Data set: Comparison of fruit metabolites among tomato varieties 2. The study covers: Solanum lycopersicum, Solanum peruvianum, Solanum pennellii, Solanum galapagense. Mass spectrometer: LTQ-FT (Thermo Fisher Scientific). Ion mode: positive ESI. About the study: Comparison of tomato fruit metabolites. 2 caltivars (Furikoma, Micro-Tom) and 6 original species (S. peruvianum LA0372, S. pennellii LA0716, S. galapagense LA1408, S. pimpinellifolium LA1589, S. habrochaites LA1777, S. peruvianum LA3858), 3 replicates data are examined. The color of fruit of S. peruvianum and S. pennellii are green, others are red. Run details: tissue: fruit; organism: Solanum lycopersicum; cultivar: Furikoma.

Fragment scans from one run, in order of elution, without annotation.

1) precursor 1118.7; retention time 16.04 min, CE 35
{1099.8, 100%}

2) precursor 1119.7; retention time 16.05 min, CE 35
{650.4, 20%}
{1086.9, 100%}

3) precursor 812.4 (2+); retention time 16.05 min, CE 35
{308.2, 3%}
{666.2, 7%}
{667.2, 20%}
{668.0, 3%}
{672.5, 3%}
{680.6, 47%}
{681.4, 59%}
{682.5, 3%}
{722.8, 6%}
{723.8, 20%}
{724.5, 3%}
{727.8, 5%}
{728.8, 7%}
{737.0, 83%}
{737.8, 100%}
{738.5, 27%}
{780.5, 3%}
{789.4, 41%}
{794.3, 8%}
{795.0, 15%}
{803.1, 8%}
{996.3, 5%}
{997.4, 3%}
{1065.4, 3%}
{1066.4, 5%}
{1067.5, 9%}
{1068.5, 7%}
{1164.4, 4%}
{1165.4, 17%}
{1166.5, 17%}
{1167.5, 17%}
{1222.0, 3%}
{1222.7, 7%}
{1223.6, 8%}
{1224.7, 7%}
{1225.7, 3%}

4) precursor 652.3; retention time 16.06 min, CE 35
{203.1, 1%}
{247.2, 3%}
{283.2, 12%}
{322.2, 4%}
{366.1, 1%}
{384.4, 2%}
{464.3, 2%}
{471.0, 1%}
{489.2, 1%}
{515.2, 5%}
{590.4, 2%}
{616.3, 2%}
{634.2, 100%}

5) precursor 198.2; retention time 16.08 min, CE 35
{60.1, 4%}
{67.2, 15%}
{69.1, 43%}
{71.1, 15%}
{72.1, 14%}
{79.2, 16%}
{81.1, 41%}
{82.2, 5%}
{83.1, 83%}
{84.1, 3%}
{85.1, 8%}
{86.1, 19%}
{93.1, 47%}
{95.1, 46%}
{97.0, 100%}
{100.0, 35%}
{102.1, 3%}
{107.2, 58%}
{109.1, 13%}
{111.1, 38%}
{114.1, 34%}
{121.1, 46%}
{123.3, 9%}
{124.1, 5%}
{125.1, 17%}
{128.2, 31%}
{135.3, 12%}
{138.3, 4%}
{139.3, 8%}
{142.2, 9%}
{151.9, 2%}
{156.2, 8%}
{160.9, 3%}
{163.2, 15%}
{180.1, 15%}
{181.3, 6%}

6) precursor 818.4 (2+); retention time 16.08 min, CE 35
{308.2, 5%}
{455.1, 3%}
{472.1, 10%}
{571.3, 6%}
{642.3, 6%}
{666.1, 19%}
{680.0, 59%}
{687.6, 7%}
{688.4, 5%}
{722.3, 7%}
{722.9, 7%}
{727.6, 5%}
{736.0, 9%}
{736.6, 59%}
{744.3, 18%}
{745.1, 5%}
{777.8, 38%}
{778.5, 13%}
{786.6, 100%}
{796.1, 5%}
{800.8, 12%}
{801.6, 8%}
{808.2, 4%}
{994.5, 12%}
{995.6, 4%}
{1065.4, 22%}
{1066.6, 8%}
{1136.4, 6%}
{1164.5, 36%}
{1165.5, 21%}
{1180.3, 3%}
{1181.5, 3%}
{1221.5, 12%}
{1222.5, 6%}
{1358.6, 7%}
{1359.7, 3%}

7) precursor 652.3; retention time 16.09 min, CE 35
{247.2, 2%}
{283.1, 12%}
{322.2, 7%}
{348.2, 1%}
{366.2, 1%}
{384.3, 2%}
{489.3, 1%}
{497.3, 2%}
{515.2, 6%}
{590.3, 3%}
{616.2, 2%}
{634.2, 100%}

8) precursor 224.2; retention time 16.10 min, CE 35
{112.1, 3%}
{120.2, 1%}
{125.2, 1%}
{143.0, 1%}
{148.0, 3%}
{152.2, 1%}
{153.3, 5%}
{154.1, 1%}
{158.9, 9%}
{160.1, 2%}
{160.9, 11%}
{162.0, 2%}
{165.0, 7%}
{166.0, 2%}
{168.1, 2%}
{178.2, 37%}
{179.0, 2%}
{181.9, 6%}
{183.1, 26%}
{187.0, 5%}
{188.1, 5%}
{188.9, 7%}
{189.9, 3%}
{193.2, 2%}
{194.2, 2%}
{196.1, 2%}
{196.8, 14%}
{199.1, 10%}
{201.0, 1%}
{207.1, 100%}
{208.3, 1%}

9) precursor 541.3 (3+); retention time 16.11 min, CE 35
{404.9, 1%}
{453.6, 1%}
{456.3, 1%}
{474.9, 1%}
{482.1, 1%}
{491.4, 12%}
{497.7, 3%}
{509.7, 8%}
{511.8, 1%}
{525.6, 7%}
{582.7, 2%}
{626.3, 2%}
{679.8, 3%}
{680.5, 2%}
{736.5, 100%}
{737.4, 2%}
{1221.6, 1%}

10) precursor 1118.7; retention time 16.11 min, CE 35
{795.4, 72%}
{1100.6, 100%}

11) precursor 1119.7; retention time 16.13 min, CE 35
{852.6, 68%}
{910.6, 100%}

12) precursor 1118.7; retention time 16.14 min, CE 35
{821.0, 100%}
{907.4, 24%}
{984.1, 41%}
{1035.9, 82%}

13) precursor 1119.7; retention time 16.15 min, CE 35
{609.6, 100%}
{811.3, 48%}
{1075.7, 22%}
{1101.9, 34%}

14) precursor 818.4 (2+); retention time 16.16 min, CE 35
{278.2, 3%}
{455.2, 4%}
{472.3, 9%}
{571.3, 3%}
{642.4, 3%}
{666.0, 14%}
{671.5, 3%}
{679.8, 38%}
{680.4, 22%}
{687.7, 7%}
{699.3, 3%}
{722.4, 8%}
{723.0, 6%}
{727.6, 7%}
{728.5, 3%}
{736.3, 45%}
{736.9, 28%}
{744.5, 13%}
{777.8, 33%}
{778.5, 18%}
{786.6, 100%}
{801.0, 15%}
{801.9, 5%}
{808.3, 5%}
{994.4, 12%}
{995.5, 5%}
{1065.5, 19%}
{1066.6, 8%}
{1136.6, 3%}
{1164.5, 42%}
{1165.6, 17%}
{1180.2, 3%}
{1221.4, 12%}
{1222.5, 5%}
{1358.5, 9%}
{1359.6, 4%}

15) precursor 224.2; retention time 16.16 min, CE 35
{86.3, 1%}
{96.2, 2%}
{134.8, 5%}
{136.9, 2%}
{138.2, 2%}
{140.2, 2%}
{147.1, 2%}
{149.9, 2%}
{153.1, 1%}
{154.2, 5%}
{158.8, 5%}
{160.1, 2%}
{161.1, 3%}
{164.8, 2%}
{167.3, 2%}
{168.2, 8%}
{178.1, 16%}
{179.3, 1%}
{180.0, 2%}
{181.3, 3%}
{182.9, 59%}
{187.0, 2%}
{189.1, 2%}
{191.3, 2%}
{193.2, 1%}
{196.0, 6%}
{197.0, 19%}
{199.0, 6%}
{201.0, 3%}
{201.8, 2%}
{206.5, 15%}
{207.2, 100%}
{208.1, 7%}
{209.8, 1%}

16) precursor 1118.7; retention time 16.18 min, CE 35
{763.3, 100%}
{802.6, 46%}

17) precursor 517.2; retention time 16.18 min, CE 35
{163.0, 100%}
{191.0, 1%}
{210.1, 2%}
{229.3, 4%}
{238.1, 2%}
{245.2, 3%}
{265.2, 3%}
{283.5, 2%}
{288.2, 12%}
{300.5, 2%}
{311.0, 5%}
{316.3, 2%}
{319.4, 3%}
{324.7, 57%}
{325.3, 14%}
{327.3, 11%}
{339.1, 2%}
{355.0, 21%}
{358.7, 2%}
{381.0, 3%}
{382.4, 1%}
{388.2, 5%}
{394.5, 6%}
{402.0, 7%}
{417.1, 1%}
{423.6, 6%}
{452.1, 1%}
{458.9, 4%}
{460.3, 3%}
{471.1, 3%}
{481.2, 9%}
{488.2, 2%}
{498.4, 13%}
{499.2, 16%}
{499.9, 2%}
{501.0, 9%}

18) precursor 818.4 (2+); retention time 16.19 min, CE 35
{308.2, 3%}
{415.4, 3%}
{455.2, 4%}
{472.3, 9%}
{554.4, 2%}
{571.3, 5%}
{642.3, 3%}
{657.9, 2%}
{666.0, 18%}
{671.5, 3%}
{680.0, 50%}
{687.7, 6%}
{722.6, 8%}
{727.4, 4%}
{736.5, 68%}
{744.4, 11%}
{763.9, 4%}
{764.9, 3%}
{777.8, 46%}
{778.6, 11%}
{786.5, 100%}
{800.9, 10%}
{801.6, 11%}
{808.4, 6%}
{994.4, 8%}
{995.3, 2%}
{1065.5, 16%}
{1066.5, 5%}
{1127.5, 2%}
{1136.5, 5%}
{1164.5, 40%}
{1165.5, 19%}
{1221.5, 14%}
{1222.6, 6%}
{1358.4, 6%}
{1359.7, 5%}

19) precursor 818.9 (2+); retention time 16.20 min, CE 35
{308.2, 3%}
{472.3, 8%}
{571.3, 6%}
{642.3, 4%}
{665.9, 11%}
{666.8, 4%}
{680.0, 43%}
{680.9, 9%}
{688.0, 6%}
{722.6, 11%}
{727.7, 5%}
{736.5, 56%}
{737.4, 6%}
{744.4, 7%}
{745.2, 5%}
{778.0, 40%}
{778.9, 6%}
{786.6, 100%}
{787.5, 13%}
{796.0, 3%}
{801.1, 13%}
{801.8, 4%}
{808.4, 5%}
{809.5, 5%}
{994.3, 8%}
{995.4, 4%}
{1065.5, 14%}
{1066.7, 4%}
{1136.5, 4%}
{1164.4, 34%}
{1165.5, 21%}
{1166.6, 4%}
{1221.5, 13%}
{1222.6, 5%}
{1358.6, 8%}
{1359.6, 4%}

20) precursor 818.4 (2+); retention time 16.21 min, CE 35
{308.3, 3%}
{455.2, 5%}
{472.2, 9%}
{571.4, 4%}
{642.4, 5%}
{666.1, 17%}
{671.2, 5%}
{679.8, 25%}
{680.4, 22%}
{688.0, 8%}
{699.1, 3%}
{722.3, 11%}
{727.2, 3%}
{730.4, 3%}
{736.5, 66%}
{744.4, 14%}
{764.5, 4%}
{777.8, 39%}
{778.5, 13%}
{786.6, 100%}
{795.8, 4%}
{801.1, 15%}
{802.0, 4%}
{808.3, 4%}
{994.4, 12%}
{995.5, 4%}
{1065.4, 17%}
{1066.4, 6%}
{1136.5, 5%}
{1164.5, 36%}
{1165.5, 16%}
{1180.5, 4%}
{1221.5, 13%}
{1222.5, 6%}
{1358.5, 6%}
{1359.5, 6%}

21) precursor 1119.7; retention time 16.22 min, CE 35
{388.1, 100%}
{906.3, 59%}
{988.6, 70%}

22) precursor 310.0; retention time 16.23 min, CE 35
{114.0, 3%}
{175.0, 2%}
{177.0, 5%}
{180.1, 2%}
{182.2, 1%}
{202.0, 8%}
{203.9, 16%}
{208.1, 4%}
{209.1, 4%}
{210.1, 2%}
{211.1, 3%}
{218.0, 2%}
{225.0, 2%}
{240.0, 4%}
{244.0, 23%}
{245.2, 5%}
{246.1, 53%}
{247.1, 9%}
{267.9, 38%}
{282.0, 100%}

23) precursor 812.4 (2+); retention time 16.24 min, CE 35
{308.2, 2%}
{309.3, 2%}
{666.1, 6%}
{666.8, 6%}
{667.5, 10%}
{671.9, 2%}
{680.6, 37%}
{681.4, 33%}
{682.5, 3%}
{683.4, 2%}
{715.1, 2%}
{723.1, 8%}
{724.0, 12%}
{728.3, 3%}
{729.2, 5%}
{737.1, 64%}
{737.9, 100%}
{738.9, 3%}
{789.3, 24%}
{790.0, 9%}
{794.6, 16%}
{795.3, 4%}
{803.1, 9%}
{995.5, 5%}
{996.6, 2%}
{1066.5, 4%}
{1067.5, 6%}
{1068.4, 4%}
{1164.6, 4%}
{1165.5, 10%}
{1166.5, 11%}
{1167.5, 12%}
{1168.6, 3%}
{1222.6, 4%}
{1223.6, 5%}
{1224.6, 6%}

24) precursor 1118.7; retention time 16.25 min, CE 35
{1012.7, 100%}

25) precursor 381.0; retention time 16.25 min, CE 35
{312.0, 33%}
{313.0, 100%}

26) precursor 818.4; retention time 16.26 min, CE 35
{308.3, 3%}
{373.3, 2%}
{407.2, 2%}
{415.3, 2%}
{455.2, 3%}
{472.3, 7%}
{571.3, 5%}
{642.2, 2%}
{657.4, 2%}
{665.8, 12%}
{666.5, 8%}
{671.6, 2%}
{673.6, 4%}
{679.8, 25%}
{680.4, 21%}
{688.0, 7%}
{722.3, 11%}
{723.0, 6%}
{727.7, 6%}
{730.6, 2%}
{736.6, 52%}
{744.3, 11%}
{744.9, 2%}
{764.1, 3%}
{764.9, 2%}
{769.4, 2%}
{777.8, 26%}
{778.5, 16%}
{786.6, 100%}
{787.5, 2%}
{792.8, 2%}
{795.9, 5%}
{801.1, 17%}
{801.9, 5%}
{808.4, 4%}
{809.7, 2%}

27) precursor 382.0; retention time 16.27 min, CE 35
{314.0, 100%}

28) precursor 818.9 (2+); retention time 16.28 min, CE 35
{455.3, 4%}
{472.2, 6%}
{571.2, 5%}
{642.3, 5%}
{666.0, 12%}
{671.6, 3%}
{680.0, 53%}
{681.1, 4%}
{687.7, 4%}
{722.5, 11%}
{727.5, 6%}
{736.5, 65%}
{737.4, 6%}
{744.3, 11%}
{744.9, 8%}
{777.8, 27%}
{778.6, 25%}
{786.6, 100%}
{787.4, 14%}
{796.0, 5%}
{801.2, 18%}
{801.9, 4%}
{808.3, 6%}
{809.5, 7%}
{994.4, 8%}
{995.5, 5%}
{1065.5, 18%}
{1066.5, 7%}
{1136.5, 3%}
{1164.5, 31%}
{1165.5, 20%}
{1166.6, 6%}
{1221.5, 11%}
{1222.5, 8%}
{1358.6, 6%}
{1359.6, 4%}

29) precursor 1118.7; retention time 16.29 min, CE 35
{897.2, 24%}
{1100.5, 25%}
{1110.2, 100%}

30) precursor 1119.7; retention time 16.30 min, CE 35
{513.3, 68%}
{823.4, 31%}
{1085.3, 100%}

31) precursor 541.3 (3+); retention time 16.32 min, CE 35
{453.8, 1%}
{456.2, 2%}
{482.0, 1%}
{491.4, 17%}
{497.8, 4%}
{509.7, 9%}
{524.9, 1%}
{525.7, 5%}
{582.8, 2%}
{626.4, 2%}
{680.1, 5%}
{736.5, 100%}
{737.4, 3%}
{808.5, 1%}

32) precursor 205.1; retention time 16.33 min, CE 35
{188.1, 100%}

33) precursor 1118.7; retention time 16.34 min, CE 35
{370.2, 14%}
{1027.3, 100%}
{1100.7, 32%}

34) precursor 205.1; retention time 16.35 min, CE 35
{188.1, 100%}

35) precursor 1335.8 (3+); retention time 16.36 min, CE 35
{1120.8, 25%}
{1124.4, 24%}
{1203.0, 34%}
{1227.0, 28%}
{1243.2, 30%}
{1244.0, 23%}
{1249.9, 26%}
{1253.0, 33%}
{1256.2, 37%}
{1259.4, 20%}
{1264.5, 26%}
{1268.1, 44%}
{1269.4, 31%}
{1273.8, 31%}
{1276.7, 19%}
{1279.6, 39%}
{1285.5, 100%}
{1291.5, 71%}
{1296.0, 24%}
{1300.0, 34%}
{1302.2, 43%}
{1303.5, 35%}
{1305.7, 31%}
{1308.6, 23%}
{1311.7, 81%}
{1314.4, 22%}
{1315.1, 35%}
{1317.4, 64%}
{1318.1, 42%}
{1515.8, 19%}
{1523.7, 27%}
{1533.0, 21%}
{1541.7, 26%}
{1615.9, 20%}
{1636.1, 20%}
{1813.9, 20%}

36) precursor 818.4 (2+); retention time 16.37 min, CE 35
{308.0, 3%}
{408.4, 2%}
{415.3, 2%}
{455.4, 3%}
{472.3, 6%}
{571.3, 4%}
{642.4, 6%}
{666.0, 16%}
{680.0, 57%}
{681.2, 4%}
{688.0, 9%}
{699.3, 2%}
{722.6, 16%}
{727.6, 3%}
{730.3, 2%}
{736.5, 70%}
{744.6, 15%}
{778.0, 51%}
{780.2, 3%}
{786.6, 100%}
{795.6, 4%}
{801.1, 19%}
{808.4, 6%}
{966.4, 3%}
{994.4, 11%}
{995.4, 3%}
{1065.4, 17%}
{1066.5, 7%}
{1136.5, 2%}
{1164.5, 40%}
{1165.6, 17%}
{1180.5, 3%}
{1221.4, 14%}
{1222.6, 6%}
{1358.6, 9%}
{1359.7, 4%}

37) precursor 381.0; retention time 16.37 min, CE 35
{311.9, 31%}
{312.9, 100%}
{363.1, 1%}

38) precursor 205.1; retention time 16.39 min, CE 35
{188.1, 100%}

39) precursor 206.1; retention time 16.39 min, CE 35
{189.0, 100%}

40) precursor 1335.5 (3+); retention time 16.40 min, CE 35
{949.2, 20%}
{1176.5, 16%}
{1189.5, 16%}
{1195.8, 23%}
{1197.7, 23%}
{1208.7, 20%}
{1224.8, 16%}
{1226.9, 20%}
{1238.6, 15%}
{1248.8, 46%}
{1249.4, 21%}
{1266.2, 39%}
{1269.0, 52%}
{1272.0, 25%}
{1282.4, 18%}
{1285.0, 25%}
{1286.1, 20%}
{1286.8, 21%}
{1292.5, 15%}
{1301.8, 31%}
{1310.1, 15%}
{1311.8, 100%}
{1312.5, 21%}
{1314.3, 40%}
{1317.8, 84%}
{1405.7, 23%}
{1468.0, 23%}
{1473.8, 23%}
{1619.1, 24%}
{1680.1, 26%}
{1717.2, 24%}
{1723.9, 15%}
{1734.3, 27%}
{1775.1, 17%}
{1784.9, 15%}
{1881.0, 19%}
